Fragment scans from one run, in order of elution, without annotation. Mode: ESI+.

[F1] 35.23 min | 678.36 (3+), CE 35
peak 926.84 100
peak 1999.55 83
peak 618.27 64
peak 869.28 52
peak 1981.42 49
peak 1974.09 28
peak 1968.79 24
peak 1851.18 17
peak 833.81 15
peak 640.94 15
peak 580.02 13
peak 1991.76 13
peak 1985.13 13
peak 612.42 12
peak 1923.26 12
peak 912.26 12
peak 667.07 11
peak 1958.21 9

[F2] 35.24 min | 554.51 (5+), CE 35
peak 485.52 100
peak 1984.59 51
peak 535.07 34
peak 721.26 33
peak 1945.72 31
peak 1968.55 29
peak 1963.00 26
peak 1877.32 22
peak 665.15 20
peak 591.49 19
peak 594.74 18
peak 592.20 18
peak 486.57 17
peak 647.44 17
peak 529.06 17
peak 657.14 16
peak 1987.29 16
peak 1925.86 16

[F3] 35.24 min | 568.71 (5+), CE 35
peak 521.09 100
peak 1962.64 26
peak 700.70 26
peak 591.74 21
peak 1944.98 17
peak 720.99 16
peak 524.30 16
peak 627.11 16
peak 1889.15 15
peak 543.19 14
peak 1991.02 13
peak 712.34 12
peak 595.49 11
peak 1977.98 11
peak 1973.15 11
peak 705.55 11
peak 1960.60 10
peak 534.92 10

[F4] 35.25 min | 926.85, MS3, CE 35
peak 861.66 100
peak 909.60 87
peak 908.87 72
peak 874.86 35
peak 813.07 33
peak 819.16 28
peak 821.41 27
peak 763.36 26
peak 708.32 22
peak 904.27 20
peak 814.39 18
peak 762.56 18
peak 790.56 18
peak 764.05 18
peak 440.44 18
peak 423.39 17
peak 741.20 17
peak 650.07 16

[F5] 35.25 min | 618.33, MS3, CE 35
peak 580.06 100
peak 606.43 74
peak 574.91 67
peak 556.34 63
peak 580.78 57
peak 550.08 46
peak 607.15 43
peak 589.57 27
peak 557.11 24
peak 608.87 23
peak 603.76 23
peak 574.04 17
peak 404.77 16
peak 469.33 12
peak 571.01 10
peak 592.17 10
peak 451.44 9
peak 273.34 8

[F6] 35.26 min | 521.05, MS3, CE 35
peak 472.52 100
peak 485.60 19
peak 424.02 15
peak 415.19 13
peak 512.39 10
peak 464.15 8
peak 515.05 8
peak 415.85 7
peak 477.92 6
peak 490.92 6
peak 473.53 5
peak 455.47 5
peak 509.65 4
peak 476.52 4
peak 356.45 3
peak 305.21 3
peak 467.65 3
peak 486.41 3

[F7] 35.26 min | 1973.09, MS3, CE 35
peak 1911.60 100
peak 1923.85 90
peak 1918.08 83
peak 1946.75 77
peak 1934.90 64
peak 1930.40 46
peak 1925.44 44
peak 1802.78 32
peak 1817.63 29
peak 1842.73 24
peak 1956.21 18
peak 1939.91 17
peak 1898.96 15
peak 1841.42 15
peak 1850.70 13
peak 1926.79 13
peak 1853.64 12
peak 1913.07 12

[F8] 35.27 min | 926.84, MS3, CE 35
peak 908.69 100
peak 909.53 52
peak 772.60 50
peak 895.89 47
peak 772.00 38
peak 707.00 37
peak 826.51 33
peak 903.86 32
peak 874.63 30
peak 414.46 28
peak 870.09 27
peak 869.13 27
peak 799.08 25
peak 715.57 25
peak 790.52 24
peak 763.18 21
peak 812.69 20
peak 891.36 20

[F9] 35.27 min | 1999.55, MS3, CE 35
peak 1989.92 100
peak 1944.78 49
peak 1999.52 48
peak 1970.19 30
peak 1996.35 29
peak 1855.42 28
peak 1967.45 25
peak 1907.51 19
peak 1996.97 14
peak 1818.00 11
peak 1948.42 10
peak 1889.93 10
peak 1873.02 10
peak 1913.92 10
peak 1966.83 8
peak 1911.56 8
peak 1978.60 7
peak 1869.46 7

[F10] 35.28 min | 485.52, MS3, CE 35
peak 437.07 100
peak 476.50 25
peak 379.98 25
peak 442.19 12
peak 175.09 9
peak 467.73 9
peak 370.39 7
peak 419.18 7
peak 379.26 7
peak 442.93 6
peak 477.55 6
peak 251.23 4
peak 437.84 4
peak 452.17 3
peak 468.84 2

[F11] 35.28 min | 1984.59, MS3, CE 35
peak 1972.47 100
peak 1962.04 62
peak 1860.89 54
peak 1964.66 50
peak 1872.22 29
peak 1917.18 23
peak 1970.15 23
peak 1893.16 21
peak 1919.76 21
peak 1944.87 20
peak 1878.07 18
peak 1974.61 17
peak 1898.11 14
peak 1848.61 13
peak 1800.12 13
peak 1950.74 13
peak 1832.23 13
peak 1956.39 12

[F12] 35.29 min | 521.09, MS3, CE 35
peak 472.52 100
peak 415.13 24
peak 512.62 19
peak 511.83 18
peak 485.44 13
peak 467.57 13
peak 477.54 12
peak 486.29 11
peak 513.36 7
peak 506.58 6
peak 405.99 5
peak 436.88 5
peak 379.97 5
peak 419.58 4
peak 403.28 4
peak 502.52 4
peak 400.48 4
peak 452.49 3

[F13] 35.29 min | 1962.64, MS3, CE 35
peak 1948.33 100
peak 1896.84 61
peak 1959.00 43
peak 1898.28 37
peak 1846.51 35
peak 1877.72 30
peak 1853.45 28
peak 1885.52 28
peak 1899.80 27
peak 1817.66 25
peak 1927.01 24
peak 1956.52 24
peak 1818.74 23
peak 1912.80 23
peak 1895.82 21
peak 1703.86 17
peak 1840.03 17
peak 1955.35 17

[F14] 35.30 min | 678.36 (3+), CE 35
peak 618.31 100
peak 927.25 74
peak 926.57 67
peak 869.11 42
peak 869.82 32
peak 1987.35 30
peak 1965.28 23
peak 1999.10 19
peak 918.21 18
peak 912.29 15
peak 1969.52 14
peak 1944.99 13
peak 806.21 13
peak 776.87 13
peak 612.50 12
peak 580.61 12
peak 640.95 11
peak 1994.23 10

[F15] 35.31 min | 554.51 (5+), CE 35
peak 1984.33 100
peak 485.58 90
peak 1995.34 44
peak 535.04 33
peak 721.28 32
peak 1998.86 31
peak 595.06 21
peak 591.60 21
peak 665.24 20
peak 1922.50 19
peak 1817.28 17
peak 528.86 14
peak 1928.04 14
peak 657.09 13
peak 1919.50 12
peak 648.50 11
peak 567.80 11
peak 486.54 11

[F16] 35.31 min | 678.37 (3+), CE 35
peak 926.84 100
peak 618.16 58
peak 869.05 39
peak 869.68 28
peak 1997.60 20
peak 833.81 18
peak 1998.98 16
peak 912.23 15
peak 1957.48 15
peak 667.06 14
peak 1996.56 13
peak 776.88 12
peak 556.44 12
peak 612.56 12
peak 580.08 12
peak 1952.92 9
peak 1947.59 9
peak 917.87 9

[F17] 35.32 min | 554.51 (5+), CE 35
peak 485.51 100
peak 535.09 39
peak 1985.67 28
peak 721.23 28
peak 591.70 28
peak 665.10 24
peak 601.05 22
peak 595.02 19
peak 647.45 18
peak 528.96 15
peak 486.51 13
peak 1961.89 12
peak 656.76 10
peak 518.31 9
peak 524.14 9
peak 728.98 9
peak 1996.46 9
peak 526.11 9

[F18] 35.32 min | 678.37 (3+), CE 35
peak 926.88 100
peak 618.43 90
peak 869.35 58
peak 927.79 34
peak 1980.48 29
peak 1984.91 17
peak 612.54 16
peak 870.35 16
peak 912.16 16
peak 641.00 15
peak 1993.76 15
peak 834.25 12
peak 776.76 12
peak 1882.02 12
peak 667.05 11
peak 833.57 11
peak 917.98 9
peak 579.95 8

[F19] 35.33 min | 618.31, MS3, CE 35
peak 579.84 100
peak 556.43 82
peak 580.59 77
peak 603.69 50
peak 469.46 40
peak 550.65 31
peak 606.55 24
peak 574.48 22
peak 607.44 19
peak 541.92 16
peak 592.47 14
peak 575.66 12
peak 470.46 11
peak 602.70 11
peak 518.82 11
peak 598.21 10
peak 185.85 9
peak 573.43 8

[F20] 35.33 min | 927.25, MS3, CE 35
peak 909.41 100
peak 772.03 52
peak 763.66 44
peak 852.91 39
peak 917.73 34
peak 773.02 25
peak 819.21 24
peak 912.47 21
peak 834.22 21
peak 869.84 21
peak 760.09 20
peak 910.20 19
peak 875.33 17
peak 715.39 17
peak 790.35 16
peak 760.90 16
peak 754.17 15
peak 689.56 15

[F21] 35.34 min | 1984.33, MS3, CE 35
peak 1977.20 100
peak 1913.35 28
peak 1955.16 22
peak 1887.13 18
peak 1902.71 9
peak 1928.38 4
peak 1932.18 4
peak 1959.10 3
peak 1948.66 2
peak 1969.50 2
peak 1910.57 2
peak 1981.82 2
peak 1952.35 2

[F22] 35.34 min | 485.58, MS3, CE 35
peak 436.95 100
peak 379.79 30
peak 476.39 19
peak 477.99 12
peak 477.08 7
peak 388.30 7
peak 419.24 6
peak 305.47 6
peak 442.58 5
peak 455.20 4
peak 431.45 4
peak 468.39 4
peak 175.07 3
peak 452.58 3
peak 380.99 3
peak 241.11 2

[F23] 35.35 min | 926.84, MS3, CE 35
peak 909.06 100
peak 772.26 48
peak 861.53 41
peak 909.98 31
peak 825.45 26
peak 820.18 20
peak 869.13 19
peak 760.29 17
peak 870.05 17
peak 799.82 17
peak 798.18 15
peak 868.38 13
peak 798.84 12
peak 874.14 11
peak 853.44 11
peak 834.27 10
peak 732.47 10
peak 708.49 10

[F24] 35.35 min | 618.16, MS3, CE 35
peak 580.57 100
peak 574.11 85
peak 606.64 81
peak 550.49 79
peak 556.28 51
peak 579.80 30
peak 423.29 26
peak 469.10 25
peak 592.22 23
peak 603.47 23
peak 499.92 19
peak 564.81 18
peak 518.73 16
peak 575.07 15
peak 336.51 14
peak 544.57 12
peak 584.02 11
peak 210.94 11

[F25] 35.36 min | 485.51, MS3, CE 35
peak 437.50 100
peak 436.79 88
peak 476.72 45
peak 467.72 30
peak 419.59 21
peak 379.99 21
peak 303.29 13
peak 175.09 12
peak 370.36 11
peak 468.52 10
peak 427.91 8
peak 406.93 7
peak 379.18 7
peak 451.20 6
peak 462.08 6
peak 431.79 5
peak 447.15 4
peak 472.41 4

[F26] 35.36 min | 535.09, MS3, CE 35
peak 485.55 100
peak 437.19 69
peak 517.83 66
peak 525.81 57
peak 526.49 51
peak 486.53 40
peak 527.17 26
peak 395.31 12
peak 504.49 10
peak 391.43 9
peak 518.44 6
peak 413.00 5
peak 212.15 4

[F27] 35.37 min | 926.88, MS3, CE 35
peak 909.32 100
peak 771.93 42
peak 904.70 40
peak 715.49 28
peak 903.99 24
peak 764.09 20
peak 891.11 19
peak 860.94 19
peak 895.84 19
peak 706.79 18
peak 870.70 18
peak 917.95 18
peak 824.22 16
peak 873.87 16
peak 610.46 16
peak 910.12 16
peak 636.17 15
peak 853.24 14

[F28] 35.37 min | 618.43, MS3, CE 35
peak 580.81 100
peak 556.46 75
peak 579.96 63
peak 469.28 61
peak 550.71 35
peak 488.45 30
peak 575.08 27
peak 606.91 24
peak 513.49 22
peak 518.47 22
peak 498.10 21
peak 452.27 17
peak 543.09 17
peak 558.12 15
peak 423.42 15
peak 542.18 13
peak 592.17 12
peak 329.30 11

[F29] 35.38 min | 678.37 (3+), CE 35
peak 926.86 100
peak 618.34 97
peak 1978.20 62
peak 869.31 62
peak 1973.86 33
peak 1926.96 29
peak 927.67 23
peak 667.09 20
peak 833.70 18
peak 640.93 17
peak 1959.84 12
peak 912.78 11
peak 1979.59 11
peak 1994.01 11
peak 612.48 11
peak 1999.15 10
peak 579.92 10
peak 806.70 10

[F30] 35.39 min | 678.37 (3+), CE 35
peak 926.78 100
peak 618.17 64
peak 869.31 53
peak 640.90 18
peak 833.84 16
peak 580.04 14
peak 612.42 12
peak 1993.74 11
peak 821.64 10
peak 860.35 9
peak 1970.37 9
peak 776.56 8
peak 1980.04 8
peak 667.03 8
peak 556.37 8
peak 650.45 8
peak 777.18 8
peak 911.97 7

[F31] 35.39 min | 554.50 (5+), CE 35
peak 485.52 100
peak 1993.85 92
peak 1990.29 74
peak 591.80 40
peak 529.12 39
peak 594.87 37
peak 721.12 36
peak 535.51 32
peak 648.61 32
peak 534.76 31
peak 600.96 27
peak 712.18 25
peak 1946.83 25
peak 664.97 24
peak 1997.88 21
peak 585.93 21
peak 526.04 21
peak 656.74 21

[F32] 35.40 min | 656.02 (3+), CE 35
peak 612.85 100
peak 861.30 49
peak 918.46 47
peak 919.34 34
peak 683.11 32
peak 644.56 31
peak 641.20 26
peak 645.21 22
peak 739.38 21
peak 740.11 20
peak 574.60 18
peak 606.86 17
peak 915.56 17
peak 862.09 12
peak 797.34 11
peak 633.63 10
peak 796.54 10
peak 456.47 8

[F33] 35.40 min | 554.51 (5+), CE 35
peak 485.51 100
peak 1997.82 54
peak 535.08 44
peak 721.19 35
peak 665.08 29
peak 529.06 22
peak 591.59 22
peak 1989.10 21
peak 600.74 20
peak 486.50 19
peak 1972.46 19
peak 656.78 18
peak 647.64 18
peak 648.59 17
peak 712.33 15
peak 594.79 13
peak 526.22 12
peak 682.03 12

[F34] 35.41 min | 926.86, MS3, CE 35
peak 909.48 100
peak 772.63 51
peak 918.50 46
peak 870.47 30
peak 749.73 24
peak 852.50 20
peak 900.52 19
peak 644.55 19
peak 835.28 19
peak 903.70 18
peak 670.25 18
peak 874.75 18
peak 771.95 17
peak 806.03 17
peak 669.42 17
peak 776.65 17
peak 869.47 17
peak 716.17 16

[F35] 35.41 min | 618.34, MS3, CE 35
peak 579.75 100
peak 556.27 78
peak 607.00 46
peak 580.56 39
peak 541.78 36
peak 549.99 33
peak 592.38 25
peak 469.34 22
peak 603.49 20
peak 485.13 19
peak 574.20 17
peak 546.87 15
peak 518.89 14
peak 602.53 13
peak 583.36 12
peak 598.64 11
peak 564.25 11
peak 489.17 10

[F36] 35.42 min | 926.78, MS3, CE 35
peak 909.68 100
peak 869.79 52
peak 808.92 43
peak 908.90 40
peak 685.58 38
peak 708.62 37
peak 899.61 36
peak 873.39 34
peak 763.49 34
peak 819.82 33
peak 301.22 31
peak 852.33 31
peak 791.24 31
peak 823.35 29
peak 692.50 26
peak 816.48 26
peak 760.96 26
peak 669.57 25

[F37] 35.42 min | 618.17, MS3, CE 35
peak 580.15 100
peak 556.40 68
peak 574.70 31
peak 549.91 21
peak 469.30 18
peak 570.57 14
peak 598.30 10
peak 606.86 9
peak 535.28 9
peak 580.94 9
peak 573.44 8
peak 607.88 8
peak 437.75 7
peak 283.15 6
peak 507.13 5
peak 565.07 5
peak 395.15 5
peak 576.85 4

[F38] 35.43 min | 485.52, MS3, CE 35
peak 437.00 100
peak 476.52 12
peak 379.98 12
peak 478.08 7
peak 419.22 7
peak 380.61 6
peak 323.30 6
peak 447.49 5
peak 437.94 5
peak 453.40 5
peak 431.40 4
peak 324.33 4
peak 296.65 3
peak 460.40 3
peak 310.29 2
peak 175.08 2

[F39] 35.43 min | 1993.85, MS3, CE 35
peak 1970.64 100
peak 1994.02 63
peak 1991.79 57
peak 1988.89 46
peak 1953.22 41
peak 1977.30 39
peak 1945.32 28
peak 1949.86 23
peak 1979.54 22
peak 1948.57 21
peak 1986.73 15
peak 1960.04 12
peak 1985.44 10
peak 1909.32 9
peak 1978.72 9
peak 1883.91 9
peak 1911.66 8
peak 1965.89 8

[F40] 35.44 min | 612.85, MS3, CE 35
peak 456.60 100
peak 574.58 84
peak 600.82 58
peak 531.84 52
peak 549.80 38
peak 592.23 30
peak 358.13 28
peak 569.23 28
peak 596.05 24
peak 447.42 22
peak 298.70 17
peak 565.55 16
peak 602.25 15
peak 512.87 15
peak 325.14 12
peak 187.31 12
peak 358.96 9
peak 494.39 4

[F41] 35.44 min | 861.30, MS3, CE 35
peak 844.07 100
peak 852.49 94
peak 792.86 42
peak 795.29 37
peak 679.00 34
peak 847.79 31
peak 846.97 28
peak 476.56 14
peak 265.39 13
peak 519.21 10
peak 258.84 8
peak 756.23 6
peak 407.64 6
peak 838.86 6
peak 682.97 6
peak 787.48 4
peak 373.51 3
peak 432.20 3

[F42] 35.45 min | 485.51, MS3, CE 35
peak 436.90 100
peak 476.71 71
peak 437.57 67
peak 379.46 19
peak 419.54 15
peak 175.11 12
peak 455.59 12
peak 467.30 11
peak 428.24 11
peak 441.89 11
peak 380.40 11
peak 240.08 10
peak 470.51 8
peak 420.47 8
peak 226.27 7
peak 388.43 6
peak 452.23 6
peak 426.32 5

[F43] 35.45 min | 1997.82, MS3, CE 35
peak 1940.59 100
peak 1977.42 54
peak 1972.42 31
peak 1955.51 30
peak 1976.77 28
peak 1981.87 25
peak 1959.83 24
peak 1923.83 22
peak 1971.36 18
peak 1958.87 18
peak 1969.93 15
peak 1944.46 14
peak 1997.43 14
peak 1978.33 12
peak 1936.25 11
peak 1974.09 10
peak 1952.45 9
peak 1924.58 9

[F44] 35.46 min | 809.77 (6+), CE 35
peak 912.12 100
peak 779.00 56
peak 1095.81 46
peak 760.16 45
peak 1886.61 40
peak 1906.03 37
peak 1987.19 31
peak 1999.67 30
peak 908.25 27
peak 911.07 26
peak 1893.91 23
peak 1968.24 20
peak 1941.58 20
peak 1993.03 19
peak 784.87 19
peak 1981.19 17
peak 909.10 16
peak 1062.68 16

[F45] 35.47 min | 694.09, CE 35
peak 657.93 100
peak 517.77 29
peak 485.39 20
peak 661.68 19
peak 665.93 17
peak 667.66 17
peak 624.08 15
peak 675.32 15
peak 676.20 14
peak 627.34 14
peak 665.23 14
peak 636.12 13
peak 579.79 12
peak 654.04 11
peak 683.56 11
peak 591.50 10
peak 618.12 10
peak 573.53 10

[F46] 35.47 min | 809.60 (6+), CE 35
peak 912.03 100
peak 779.04 61
peak 1991.66 40
peak 908.65 38
peak 1933.97 37
peak 760.33 33
peak 850.14 33
peak 1095.54 31
peak 1977.15 31
peak 910.96 28
peak 1995.85 24
peak 1943.35 23
peak 1062.29 23
peak 872.78 19
peak 775.96 17
peak 1981.30 15
peak 1890.68 14
peak 1988.54 14

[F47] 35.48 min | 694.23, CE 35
peak 657.90 100
peak 665.53 25
peak 681.73 20
peak 675.43 20
peak 485.65 18
peak 661.31 15
peak 678.17 14
peak 660.39 12
peak 684.03 11
peak 535.87 10
peak 673.68 10
peak 517.77 10
peak 550.89 9
peak 489.08 8
peak 486.40 8
peak 591.91 8
peak 683.35 8
peak 627.38 8

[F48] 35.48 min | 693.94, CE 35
peak 657.88 100
peak 485.61 38
peak 665.51 34
peak 675.16 29
peak 668.03 25
peak 635.58 18
peak 573.75 17
peak 661.77 17
peak 517.68 16
peak 683.02 16
peak 642.52 15
peak 676.49 14
peak 656.20 12
peak 636.61 11
peak 680.15 11
peak 661.12 11
peak 620.84 11
peak 683.78 10

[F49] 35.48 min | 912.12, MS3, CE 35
peak 871.31 100
peak 852.05 88
peak 822.86 85
peak 889.87 83
peak 869.51 74
peak 760.62 54
peak 481.29 50
peak 499.86 46
peak 536.09 43
peak 830.54 42
peak 450.52 29
peak 587.09 29
peak 812.66 27
peak 844.74 25
peak 637.29 25
peak 813.99 25
peak 839.32 23
peak 535.38 22

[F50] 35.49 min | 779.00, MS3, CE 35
peak 684.26 100
peak 705.07 73
peak 760.17 58
peak 694.60 49
peak 692.55 47
peak 683.25 32
peak 340.28 29
peak 732.36 27
peak 592.64 26
peak 648.82 24
peak 239.23 24
peak 671.72 24
peak 770.71 22
peak 660.74 22
peak 675.41 21
peak 765.41 18
peak 464.35 17
peak 637.85 14

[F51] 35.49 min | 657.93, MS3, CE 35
peak 567.62 100
peak 300.92 92
peak 642.92 77
peak 648.28 66
peak 401.43 56
peak 643.79 52
peak 170.31 50
peak 406.45 46
peak 470.22 45
peak 204.05 40
peak 303.47 32
peak 601.59 29
peak 283.39 12
peak 469.48 8

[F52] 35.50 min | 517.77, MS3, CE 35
peak 458.33 100
peak 450.71 98
peak 308.21 48
peak 508.87 38
peak 456.74 24

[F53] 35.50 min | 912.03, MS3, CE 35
peak 822.74 100
peak 893.65 42
peak 535.56 38
peak 636.36 24
peak 830.89 20
peak 486.07 20
peak 720.62 19
peak 705.16 16
peak 298.47 14
peak 549.28 12
peak 310.03 12
peak 523.10 9
peak 572.48 9
peak 881.99 8
peak 593.51 7
peak 770.62 6
peak 843.81 5
peak 568.64 5

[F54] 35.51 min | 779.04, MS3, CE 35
peak 763.75 100
peak 704.66 44
peak 757.95 43
peak 629.06 41
peak 720.68 38
peak 692.23 37
peak 507.25 35
peak 674.96 31
peak 423.52 27
peak 592.49 18
peak 572.23 18
peak 761.05 18
peak 209.69 17
peak 396.30 10
peak 729.06 9
peak 643.14 9
peak 684.19 9
peak 669.28 7

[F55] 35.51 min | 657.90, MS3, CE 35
peak 537.70 100
peak 643.03 54
peak 632.04 30
peak 575.30 30
peak 469.32 28
peak 530.43 27
peak 556.99 26
peak 453.99 24
peak 481.52 23
peak 292.55 19
peak 452.39 19
peak 326.29 16
peak 492.04 15
peak 412.38 15
peak 421.32 14
peak 582.28 13
peak 341.26 13
peak 423.34 11

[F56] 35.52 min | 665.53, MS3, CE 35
peak 622.51 100
peak 419.38 60
peak 383.18 19
peak 568.52 9

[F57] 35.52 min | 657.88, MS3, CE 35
peak 642.94 100
peak 545.06 42
peak 579.41 18
peak 303.26 12
peak 470.06 9
peak 537.66 6
peak 567.55 4
peak 353.00 3

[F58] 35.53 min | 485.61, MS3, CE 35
peak 437.06 100
peak 370.83 20
peak 476.59 11
peak 274.85 8
peak 208.18 6
peak 468.51 5
peak 379.61 4
peak 302.68 3
peak 344.38 3

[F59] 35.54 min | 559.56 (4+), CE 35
peak 1984.58 100
peak 683.16 52
peak 493.50 45
peak 455.82 43
peak 633.66 41
peak 1988.90 26
peak 1995.04 26
peak 758.43 23
peak 650.44 22
peak 688.20 19
peak 574.71 15
peak 1979.00 13
peak 739.65 13
peak 436.48 12
peak 1998.20 11
peak 531.44 11
peak 871.56 10
peak 759.56 10

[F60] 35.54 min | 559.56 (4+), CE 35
peak 683.13 100
peak 493.56 99
peak 455.75 92
peak 1995.05 71
peak 633.66 58
peak 1957.26 49
peak 650.24 47
peak 758.50 47
peak 687.99 32
peak 449.71 29
peak 739.71 28
peak 682.42 27
peak 854.58 27
peak 644.55 26
peak 531.51 26
peak 422.78 25
peak 574.59 25
peak 1907.80 22

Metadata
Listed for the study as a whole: food metagenome, blank sample
MS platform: LTQ-FT (Thermo Fisher Scientific)
This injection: food: Pork hum; organism: food metagenome
Dataset: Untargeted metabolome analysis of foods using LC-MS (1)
